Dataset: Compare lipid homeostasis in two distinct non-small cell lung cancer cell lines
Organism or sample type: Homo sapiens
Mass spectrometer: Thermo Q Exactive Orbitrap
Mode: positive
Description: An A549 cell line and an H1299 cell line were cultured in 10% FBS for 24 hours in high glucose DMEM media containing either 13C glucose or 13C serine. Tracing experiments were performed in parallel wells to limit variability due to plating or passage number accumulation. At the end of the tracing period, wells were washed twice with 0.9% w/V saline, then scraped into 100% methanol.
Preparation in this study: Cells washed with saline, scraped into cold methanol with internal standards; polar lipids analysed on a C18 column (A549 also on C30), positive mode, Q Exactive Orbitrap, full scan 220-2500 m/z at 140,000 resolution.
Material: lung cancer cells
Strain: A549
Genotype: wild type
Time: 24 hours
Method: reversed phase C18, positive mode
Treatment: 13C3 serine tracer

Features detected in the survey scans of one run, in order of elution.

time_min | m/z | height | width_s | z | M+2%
13.95 | 662.5718 | 1.4e6 | 6 | 1 | 13
13.95 | 657.5994 | 6.1e5 | 107 | - | -
13.95 | 616.6034 | 2.9e5 | 5 | - | -
13.95 | 423.0634 | 2.8e5 | 40 | - | -
13.97 | 892.6793 | 2.6e6 | 10 | 1 | -
13.97 | 497.3812 | 1.2e6 | 238 | 1 | -
13.97 | 605.5121 | 7.1e5 | 7 | 1 | -
13.97 | 641.4785 | 6.7e5 | 46 | - | -
13.97 | 914.6618 | 6.6e5 | 10 | - | -
13.97 | 321.2271 | 3.6e5 | 280 | - | -
13.97 | 656.5965 | 3.1e5 | 6 | - | -
13.97 | 734.6048 | 3.0e5 | 8 | - | -
13.97 | 600.5560 | 2.8e5 | 5 | - | -
13.97 | 445.2770 | 2.5e5 | 42 | - | -
13.97 | 327.2890 | 1.9e5 | 5 | - | -
13.98 | 565.5191 | 5.9e5 | 8 | 1 | -
13.98 | 353.2661 | 2.0e5 | 24 | - | -
14.00 | 841.7176 | 3.6e5 | 11 | - | -
14.00 | 382.3005 | 1.9e5 | 30 | - | -
14.01 | 763.4693 | 1.6e6 | 6 | 1 | -
14.01 | 890.6608 | 1.0e6 | 18 | 1 | -
14.01 | 768.4250 | 5.0e5 | 6 | 1 | -
14.01 | 828.6394 | 3.2e5 | 12 | - | -
14.01 | 860.5265 | 2.0e5 | 11 | 1 | -
14.03 | 802.5703 | 7.0e5 | 9 | 1 | -
14.03 | 796.7385 | 2.3e5 | 26 | - | -
14.04 | 780.5882 | 2.0e6 | 9 | 1 | -
14.04 | 646.6127 | 1.1e6 | 6 | 1 | -
14.04 | 686.6054 | 7.4e5 | 5 | 1 | -
14.04 | 870.6864 | 6.6e5 | 17 | - | -
14.04 | 688.6133 | 4.5e5 | 6 | 1 | -
14.04 | 842.7173 | 2.7e5 | 10 | - | -
14.04 | 664.6231 | 2.3e5 | 4 | - | -
14.04 | 531.4615 | 2.2e5 | 19 | - | -
14.04 | 569.4206 | 2.0e5 | 21 | - | -
14.06 | 820.7403 | 1.0e6 | 23 | 1 | -
14.06 | 815.6356 | 1.9e5 | 5 | - | -
14.07 | 739.4125 | 1.6e6 | 6 | 1 | 8
14.07 | 830.6638 | 8.5e5 | 11 | 1 | -
14.07 | 744.3681 | 6.4e5 | 5 | 1 | -
